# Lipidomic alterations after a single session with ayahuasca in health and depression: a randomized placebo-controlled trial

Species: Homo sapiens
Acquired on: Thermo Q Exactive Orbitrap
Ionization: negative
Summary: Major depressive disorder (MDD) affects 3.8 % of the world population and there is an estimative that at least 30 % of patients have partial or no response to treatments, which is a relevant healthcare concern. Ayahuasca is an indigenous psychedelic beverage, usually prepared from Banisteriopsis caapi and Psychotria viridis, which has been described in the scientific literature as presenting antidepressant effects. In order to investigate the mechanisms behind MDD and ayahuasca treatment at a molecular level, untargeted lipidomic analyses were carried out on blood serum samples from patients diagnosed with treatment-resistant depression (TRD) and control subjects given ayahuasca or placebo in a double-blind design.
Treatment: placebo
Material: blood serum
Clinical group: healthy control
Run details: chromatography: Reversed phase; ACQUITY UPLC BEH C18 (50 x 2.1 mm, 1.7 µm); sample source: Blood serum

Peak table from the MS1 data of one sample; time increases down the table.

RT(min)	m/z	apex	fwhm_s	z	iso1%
5.34	257.212	7.6e4	5	-	-
5.35	217.017	1.4e5	34	-	-
5.35	406.936	8.1e4	6	-	-
5.36	146.972	1.5e5	19	-	-
5.37	467.286	2.6e5	62	-	-
5.37	378.985	9.8e4	51	-	-
5.39	180.067	1.5e5	29	-	-
5.39	300.081	1.1e5	10	-	-
5.40	234.929	8.5e4	14	-	-
5.41	142.012	9.3e4	20	-	-
5.41	217.020	8.1e4	7	-	-
5.42	141.011	2.9e5	45	-	-
5.42	159.975	1.0e5	9	-	-
5.42	209.004	9.3e4	53	-	-
5.42	301.166	8.2e4	6	-	-
5.42	333.156	8.0e4	6	-	-
5.42	157.050	7.9e4	40	-	-
5.43	393.268	1.1e5	7	-	-
5.43	259.118	1.0e5	5	-	-
5.43	319.034	1.0e5	4	-	-
5.43	173.045	9.7e4	40	-	-
5.43	490.874	9.4e4	7	-	-
5.43	223.028	8.9e4	7	-	-
5.43	287.045	8.2e4	9	-	-
5.44	389.495	2.7e5	7	-	-
5.44	513.302	2.7e5	7	1	33
5.44	213.026	1.9e5	7	-	-
5.44	199.098	1.7e5	11	-	-
5.44	207.012	1.6e5	14	-	-
5.44	585.510	1.5e5	4	-	-
5.44	229.144	1.3e5	15	-	-
5.44	547.311	1.3e5	23	-	-
5.44	431.029	1.2e5	5	-	-
5.44	415.233	1.1e5	11	-	-
5.44	185.028	9.8e4	7	-	-
5.44	452.072	9.5e4	10	-	-
5.44	149.009	9.3e4	27	-	-
5.46	591.280	4.4e5	6	1	31
5.46	618.299	4.1e5	7	1	48
5.46	471.281	3.3e5	7	-	-
